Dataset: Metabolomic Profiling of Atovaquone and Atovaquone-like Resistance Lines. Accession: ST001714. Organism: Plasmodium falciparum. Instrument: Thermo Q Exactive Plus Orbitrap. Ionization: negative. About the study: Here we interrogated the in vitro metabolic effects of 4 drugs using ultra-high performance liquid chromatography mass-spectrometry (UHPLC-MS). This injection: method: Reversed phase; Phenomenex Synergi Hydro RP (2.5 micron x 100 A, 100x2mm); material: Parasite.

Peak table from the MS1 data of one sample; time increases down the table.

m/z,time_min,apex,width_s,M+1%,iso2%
407.269,19.54,5.3e4,23,-,-
362.211,19.54,5.1e4,12,-,-
290.176,19.55,1.2e5,13,-,-
362.282,19.55,1.1e5,9,-,-
435.270,19.55,5.9e4,5,-,-
442.317,19.55,4.9e4,11,-,-
521.360,19.55,4.7e4,6,-,-
343.107,19.56,4.8e4,6,-,-
473.218,19.58,2.2e5,6,35,-
318.229,19.58,1.0e5,15,-,-
607.506,19.58,7.0e4,11,-,-
373.226,19.58,6.9e4,10,-,-
350.282,19.58,5.3e4,5,-,-
609.522,19.59,3.0e5,5,37,-
285.126,19.59,1.9e5,6,-,-
395.244,19.59,1.8e5,5,22,-
621.522,19.59,1.3e5,5,31,-
509.359,19.59,1.1e5,12,-,-
640.527,19.59,1.0e5,5,-,-
526.495,19.59,9.7e4,8,-,-
336.218,19.59,9.5e4,66,-,-
362.245,19.59,7.6e4,8,-,-
611.538,19.59,6.7e4,5,-,-
485.432,19.59,6.7e4,5,-,-
265.145,19.59,5.7e4,4,-,-
401.266,19.59,5.4e4,14,-,-
343.266,19.59,5.1e4,25,-,-
375.206,19.59,4.9e4,12,-,-
411.242,19.59,4.9e4,4,-,-
363.206,19.59,4.7e4,10,-,-
285.174,19.59,4.7e4,2,-,-
387.328,19.60,2.6e5,6,-,-
431.335,19.60,2.2e5,6,-,-
424.355,19.60,1.6e5,13,26,-
692.559,19.60,1.1e5,5,51,-
597.522,19.60,1.0e5,5,30,-
653.621,19.60,9.0e4,5,49,-
595.506,19.60,7.9e4,5,-,-
356.317,19.60,7.4e4,17,-,-
304.169,19.60,7.1e4,8,-,-
350.174,19.60,4.9e4,20,-,-
463.337,19.61,1.4e5,6,-,-
675.602,19.61,4.7e4,2,-,-
328.249,19.62,1.4e5,6,-,-
422.295,19.62,1.3e5,6,-,-
514.371,19.62,1.2e5,6,-,-
640.564,19.62,7.0e4,5,-,-
462.341,19.62,6.9e4,5,-,-
419.330,19.62,6.5e4,5,-,-
658.582,19.62,6.1e4,5,-,-
394.271,19.62,5.6e4,9,-,-
627.532,19.62,5.4e4,5,-,-
313.250,19.63,2.5e5,10,16,-
373.271,19.63,2.5e5,6,18,-
314.234,19.63,2.2e5,8,21,-
515.368,19.63,2.1e5,6,29,-
491.347,19.63,1.1e5,6,-,-
329.208,19.63,8.6e4,6,-,-
445.320,19.63,8.5e4,8,-,-
378.229,19.63,6.3e4,42,-,-
376.245,19.63,5.5e4,5,-,-
723.601,19.63,5.5e4,4,-,-
265.181,19.63,5.5e4,6,-,-
543.363,19.63,5.4e4,6,-,-
338.270,19.63,4.7e4,6,-,-
439.354,19.64,2.1e5,9,31,-
263.213,19.64,1.9e5,6,23,-
471.361,19.64,1.4e5,6,-,-
290.189,19.64,1.0e5,5,-,-
285.117,19.64,9.2e4,5,-,-
410.255,19.64,8.5e4,44,-,-
324.255,19.64,5.1e4,28,-,-
331.173,19.64,4.8e4,17,-,-
268.228,19.64,4.6e4,5,-,-
608.537,19.65,1.2e5,4,36,-
424.344,19.65,7.1e4,9,-,-
293.176,19.66,5.4e4,8,-,-
691.575,19.66,4.9e4,4,-,-
316.936,19.67,1.2e5,5,-,-
426.323,19.67,1.0e5,8,-,-
311.187,19.67,6.8e4,5,-,-
508.376,19.67,5.8e4,8,-,-
255.197,19.67,4.8e4,8,-,-
487.301,19.68,8.1e4,5,-,-
282.227,19.68,5.4e4,5,-,-
279.160,19.68,4.8e4,7,-,-
401.258,19.69,3.0e5,6,23,31
421.271,19.69,2.1e5,9,23,-
334.902,19.69,1.8e5,6,-,-
365.281,19.69,1.5e5,8,-,-
332.905,19.69,1.3e5,6,-,-
314.939,19.69,1.2e5,6,-,-
336.899,19.69,8.8e4,6,-,-
342.265,19.69,8.2e4,9,-,-
350.897,19.69,7.6e4,5,-,-
473.396,19.69,6.9e4,11,-,-
348.900,19.69,5.1e4,5,-,-
463.282,19.69,4.7e4,25,-,-
279.244,19.70,1.3e5,6,-,-
557.490,19.70,1.1e5,5,-,-
544.433,19.70,1.0e5,6,-,-
485.396,19.70,9.9e4,5,-,-
255.160,19.70,8.7e4,16,-,-
332.187,19.70,8.0e4,7,-,-
426.306,19.70,5.1e4,6,-,-
579.472,19.70,4.7e4,5,-,-
596.465,19.71,1.9e5,5,31,-
514.422,19.71,1.3e5,5,-,-
540.402,19.71,8.9e4,7,-,-
527.370,19.71,4.8e4,13,-,-
586.480,19.72,2.4e5,5,36,-
529.386,19.72,1.6e5,6,32,-
459.344,19.72,1.5e5,6,26,-
530.417,19.72,8.0e4,8,-,-
598.444,19.72,7.5e4,6,-,-
568.432,19.72,6.1e4,7,-,-
489.391,19.72,6.0e4,5,-,-
457.329,19.72,5.1e4,23,-,-
566.454,19.72,5.1e4,8,-,-
346.203,19.72,5.0e4,33,-,-
554.337,19.72,5.0e4,5,-,-
527.407,19.72,4.8e4,6,-,-
624.460,19.72,4.8e4,5,-,-
636.496,19.72,4.7e4,16,-,-
642.543,19.72,4.7e4,8,-,-
562.451,19.73,3.0e5,6,43,-
326.164,19.73,2.9e5,6,14,-
368.244,19.73,2.8e5,35,-,-
291.197,19.73,2.6e5,6,-,-
389.302,19.73,2.4e5,6,23,-
338.234,19.73,2.0e5,24,20,-
292.205,19.73,1.8e5,5,-,-
337.250,19.73,1.5e5,11,-,-
350.216,19.73,1.3e5,6,-,-
501.391,19.73,1.3e5,6,32,-
394.182,19.73,1.2e5,8,-,-
525.391,19.73,1.2e5,5,-,-
539.407,19.73,1.2e5,5,-,-
583.433,19.73,1.2e5,7,-,-
288.135,19.73,1.1e5,6,-,-
263.165,19.73,1.0e5,5,-,-
298.163,19.73,9.3e4,6,-,-
385.344,19.73,9.2e4,9,-,-
540.438,19.73,8.0e4,6,-,-
388.226,19.73,8.0e4,30,-,-
480.381,19.73,7.9e4,6,-,-
509.396,19.73,7.7e4,5,-,-
545.381,19.73,7.6e4,5,-,-
451.282,19.73,7.4e4,38,-,-
349.220,19.73,7.1e4,6,-,-
632.315,19.73,6.8e4,6,-,-
528.402,19.73,6.7e4,5,-,-
565.345,19.73,6.5e4,5,-,-
403.281,19.73,6.4e4,5,-,-
576.467,19.73,6.3e4,5,61,-
736.507,19.73,6.1e4,2,-,-
616.516,19.73,6.0e4,6,-,-
426.370,19.73,5.9e4,7,-,-
600.460,19.73,5.8e4,8,-,-
512.290,19.73,5.6e4,6,-,-
553.422,19.73,5.4e4,7,-,-
580.433,19.73,5.3e4,22,-,-
302.234,19.73,4.9e4,8,-,-
596.428,19.73,4.7e4,9,-,-
340.180,19.73,4.7e4,4,-,-
256.228,19.74,2.3e5,7,16,-
370.216,19.74,2.1e5,6,25,35
424.307,19.74,2.0e5,4,23,-
584.465,19.74,1.5e5,7,37,-
582.449,19.74,1.3e5,8,40,-
334.208,19.74,1.2e5,6,-,-
345.232,19.74,7.2e4,6,-,-
581.418,19.74,6.2e4,9,-,-
516.401,19.74,5.2e4,4,-,-
278.213,19.74,4.8e4,12,-,-
256.192,19.75,2.8e5,7,16,-
567.438,19.75,1.3e5,7,29,-
529.422,19.75,1.3e5,6,-,-
531.401,19.75,1.2e5,8,-,-
285.218,19.75,8.9e4,7,-,-
590.268,19.75,6.9e4,7,-,-
451.355,19.75,4.6e4,23,-,-
309.255,19.76,1.8e5,6,-,-
369.312,19.76,1.0e5,9,-,-
345.240,19.76,9.3e4,8,-,-
530.346,19.76,6.6e4,3,-,-
526.422,19.76,5.9e4,6,-,-
495.380,19.76,4.7e4,41,-,-
510.391,19.76,4.7e4,8,-,-
318.208,19.78,4.6e4,31,-,-
555.438,19.79,2.1e5,5,26,-
499.376,19.79,2.1e5,7,24,-
397.271,19.79,1.6e5,43,24,-
445.200,19.79,1.5e5,6,24,-
372.231,19.79,1.0e5,9,-,-
365.317,19.79,5.8e4,8,-,-
362.255,19.79,5.1e4,6,-,-
360.239,19.80,2.6e5,7,19,-
388.233,19.80,9.9e4,6,-,-
359.184,19.80,7.8e4,5,-,-
